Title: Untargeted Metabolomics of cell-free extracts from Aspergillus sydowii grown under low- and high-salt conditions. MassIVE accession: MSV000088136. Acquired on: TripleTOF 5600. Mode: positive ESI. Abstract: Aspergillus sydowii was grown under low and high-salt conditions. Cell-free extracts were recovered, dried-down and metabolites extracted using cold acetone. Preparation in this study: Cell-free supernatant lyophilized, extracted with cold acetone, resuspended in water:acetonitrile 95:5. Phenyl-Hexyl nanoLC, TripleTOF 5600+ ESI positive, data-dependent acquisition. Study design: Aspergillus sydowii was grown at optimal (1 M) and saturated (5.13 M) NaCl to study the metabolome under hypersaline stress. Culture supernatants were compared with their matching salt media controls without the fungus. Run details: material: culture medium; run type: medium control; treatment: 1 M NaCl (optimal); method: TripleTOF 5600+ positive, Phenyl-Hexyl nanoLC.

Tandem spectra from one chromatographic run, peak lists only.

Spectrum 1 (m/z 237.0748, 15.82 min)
57.0726 7
89.0613 19
125.0580 9
127.0918 5
135.0811 7
145.0656 10
149.0240 85
165.9019 10
177.1241 7
179.0979 6
181.1053 6
191.1194 15
191.1455 9
195.0927 8
195.9331 12
217.1395 66
219.0799 38
219.1565 100

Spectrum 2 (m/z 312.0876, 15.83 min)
143.0946 5
145.0509 5
182.1144 8
197.0230 7
202.1074 15
249.0984 7
249.1268 12
253.0549 43
271.0613 100
276.2061 19
284.1360 5
284.1812 6
289.0744 9
294.1176 10
294.1394 5
294.1687 9
294.2383 19
295.2341 8

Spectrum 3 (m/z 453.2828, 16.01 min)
202.1092 4
216.1236 8
219.1747 43
235.1187 89
275.0664 4
284.1858 5
284.2119 3
284.6938 2
365.0975 2
407.1493 5
407.2303 6
435.2595 11
435.2932 4
453.2888 100

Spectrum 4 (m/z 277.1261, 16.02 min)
115.0398 6
139.0008 3
157.0496 100
193.1402 2
202.1105 6
203.0930 21
213.0707 2
217.1349 3
243.1498 6
256.8426 5
257.1744 2

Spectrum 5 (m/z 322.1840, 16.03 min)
123.1153 20
157.0491 37
158.9755 35
160.9890 29
172.1088 12
188.9879 49
190.0238 16
202.1052 32
203.0960 20
204.0152 17
219.1655 26
234.0201 100
263.9724 19
277.1412 20
284.1751 20
304.1315 15
304.1483 29
304.2312 21

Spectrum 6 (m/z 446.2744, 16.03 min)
123.1130 2
136.0599 74
147.0648 9
148.0753 4
325.9909 9
325.9979 7
335.2362 5
341.0134 16
341.0249 8
342.0199 100
360.0498 4
428.2657 25
430.0611 4
430.1042 22
430.1211 6

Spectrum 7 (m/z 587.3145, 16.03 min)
123.1185 1
125.1047 1
202.1069 4
216.1260 24
242.1378 1
289.1233 5
298.2071 3
326.1978 5
333.1633 4
373.1965 30
455.3036 2
587.3165 100

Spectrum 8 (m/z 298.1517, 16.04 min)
130.0636 3
133.0634 3
134.0683 3
144.0798 11
182.0588 12
199.0800 3
252.1998 4
253.1299 10
263.1323 3
266.0188 5
270.1620 4
280.1868 3
281.1185 2
281.1288 5
281.1845 3
282.0532 100
298.1533 95

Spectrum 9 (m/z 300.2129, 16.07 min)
83.0501 7
105.0430 4
157.1051 6
202.1063 14
207.0833 14
227.0917 29
227.1348 10
228.0966 100
245.1519 6
249.1252 6
249.1383 14
265.1797 11
282.0659 9
282.1002 6
282.1226 23
283.1856 11
284.0434 23
284.0601 12

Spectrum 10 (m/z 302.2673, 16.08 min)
185.1351 3
197.1933 18
202.1071 3
203.1429 3
216.1146 4
221.1493 3
231.1328 9
249.1493 20
256.1198 5
266.1945 3
267.1614 5
274.1530 2
284.0540 4
284.0935 3
284.1772 6
284.1978 3
285.1832 2
302.2698 100

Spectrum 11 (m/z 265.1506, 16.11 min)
75.0279 8
105.0354 16
145.0671 8
145.1035 7
149.0854 9
175.1106 19
179.0529 16
197.1082 12
205.0712 32
215.1239 17
217.1415 100
219.1573 82
222.1948 7
224.1285 9
245.1756 29
247.1152 28
247.1837 24
247.2064 9

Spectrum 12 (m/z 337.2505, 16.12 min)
133.0667 2
149.0970 2
199.1405 2
199.1483 3
202.1069 5
209.1313 7
215.1392 2
227.1321 2
227.1479 4
241.1636 3
281.1823 2
283.1660 2
301.2162 3
301.2261 3
319.2170 4
319.2375 21
319.2539 12
337.2546 100

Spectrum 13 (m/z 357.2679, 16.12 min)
137.0963 1
187.1411 2
203.1684 2
214.1651 2
215.1759 3
228.1768 3
247.1521 2
262.1734 2
263.2104 2
268.9882 2
297.2188 4
307.0945 2
321.1002 2
321.1781 4
321.2482 5
330.6761 2
339.2642 11
357.2732 100

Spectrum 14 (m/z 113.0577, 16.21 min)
55.0201 11
57.0742 4
71.0495 2
71.0875 2
71.9400 1
90.0269 2
95.0453 5
95.0852 9
113.0603 100

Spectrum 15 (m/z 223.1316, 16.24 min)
121.0264 7
139.0393 10
139.0643 2
145.1013 3
149.0228 16
159.1202 4
167.0805 3
167.1003 3
169.0993 3
177.0552 21
177.1273 7
177.1721 3
187.1130 4
190.9988 3
205.1306 13
205.1557 3
207.0320 100
209.0127 4

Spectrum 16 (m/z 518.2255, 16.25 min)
91.0540 6
120.0805 5
175.0856 4
178.0840 10
210.1330 5
217.0980 4
220.1116 3
235.1032 3
235.1114 2
256.1368 8
265.1306 6
280.1178 2
280.1398 7
313.1623 11
325.1565 100
339.2488 3
353.1465 10
464.2610 5

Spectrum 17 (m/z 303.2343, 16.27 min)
60.0578 91
89.0605 10
123.1173 29
128.0779 12
151.0377 13
151.0512 13
157.0263 7
175.0456 14
179.0724 14
202.1085 42
257.0774 100
257.2471 33
285.1599 35
285.2193 27

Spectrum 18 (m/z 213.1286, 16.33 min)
67.0561 1
81.0704 2
117.0699 1
121.1090 2
131.0812 1
133.1012 1
135.1202 3
149.0941 2
149.1313 3
159.1182 2
167.0698 2
171.0440 1
177.1572 1
195.0318 1
195.1383 11
195.1550 1
196.1380 1
213.1296 100

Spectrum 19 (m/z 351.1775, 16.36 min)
101.0595 22
177.0782 17
183.1188 13
184.1302 4
198.1101 13
202.1092 9
209.1086 18
222.1056 14
222.1280 80
259.2058 71
262.1554 10
297.2203 32
333.1746 34
333.1978 17
333.2204 11
333.2318 46
333.2506 29
351.1737 100

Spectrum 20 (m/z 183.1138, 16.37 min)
97.9668 4
98.9861 4
105.0299 6
109.0264 3
117.0690 6
127.0155 11
127.0331 3
129.0695 25
137.0538 3
137.9591 6
141.0693 55
141.9585 20
141.9947 4
155.0473 12
155.0611 6
155.0805 11
155.0929 4
183.1174 100

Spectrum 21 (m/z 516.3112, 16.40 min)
195.1359 9
196.1440 4
201.1147 5
216.1255 17
251.0901 5
258.1694 19
277.2163 9
278.2213 4
295.2327 5
296.2282 5
351.1844 11
352.1882 12
369.1950 77
370.1982 64
371.2021 34
462.2550 4
462.2801 11
516.3167 100

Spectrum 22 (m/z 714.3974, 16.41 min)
227.0377 7
239.0751 3
253.0515 4
266.0612 31
267.0691 100
284.0728 3
330.1310 3
332.1415 11
348.1409 16
349.1470 53
350.1552 7
366.1549 13
367.1580 47
384.1728 16
385.1693 61
438.1689 6
478.1991 18
560.2973 3

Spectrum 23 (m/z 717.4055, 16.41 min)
170.9956 3
185.0113 5
197.0534 2
199.0268 3
229.0376 6
241.0730 7
267.0678 4
268.0717 4
269.0699 18
287.0824 8
350.1476 3
351.1497 12
369.1565 28
387.1706 100
717.4060 3

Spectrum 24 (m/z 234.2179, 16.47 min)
75.0284 5
76.0266 3
129.0729 2
129.1262 2
130.0760 2
146.9754 3
150.1249 4
158.9733 8
175.9787 2
188.0125 4
188.9824 21
192.9788 2
199.1711 2
216.0156 12
216.1361 2
217.1056 5
225.0838 2
234.2214 100

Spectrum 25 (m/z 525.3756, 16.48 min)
195.1395 22
231.0235 14
271.0600 23
277.2229 19
299.2474 13
317.1861 20
335.2117 39
335.2650 16
353.2226 100
371.1504 26
387.1690 21
388.1622 16
389.1630 36
453.3318 15
461.3598 17
463.3509 26
489.3537 69
525.3772 34

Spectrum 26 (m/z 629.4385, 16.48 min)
139.9919 4
141.0707 4
163.1080 2
188.1664 8
197.1308 78
225.1231 49
243.1310 13
267.0667 3
267.0828 6
299.2004 100
299.2291 2
369.1784 4
369.2094 15
386.1707 5
479.2062 4

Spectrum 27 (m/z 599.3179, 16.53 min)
123.1178 4
159.0663 2
202.1086 3
216.1230 37
242.1409 2
298.2023 3
338.2015 6
345.1719 4
369.1921 1
385.1972 53
411.2244 1
467.2697 2
552.3211 2
599.3195 100

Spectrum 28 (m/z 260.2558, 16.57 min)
57.0742 1
91.0610 1
129.0748 1
173.0096 2
173.0196 1
174.1283 1
187.0896 2
190.1326 1
214.0856 2
217.1410 18
219.1569 13
225.1678 1
237.1736 2
242.1933 4
242.2512 3
245.1219 2
260.2576 100

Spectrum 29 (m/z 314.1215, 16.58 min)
96.0455 6
172.1043 5
181.1190 5
182.0823 100
202.1040 5
209.1906 5
219.1743 62
242.1983 5
243.1750 6
251.1960 9
260.2160 5
261.1823 7
278.2191 32
279.2010 22
296.1691 13
296.2264 32
296.2466 8
297.2145 14

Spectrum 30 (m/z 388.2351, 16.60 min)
123.1167 30
168.1370 58
181.0506 9
192.0878 9
266.9922 26
267.0051 20
300.1826 100
311.1967 9
335.1986 14
335.2332 42
339.0411 9
353.2383 54
355.0683 96
355.0865 20
370.1608 12
370.2360 62
370.2529 13
371.1112 31
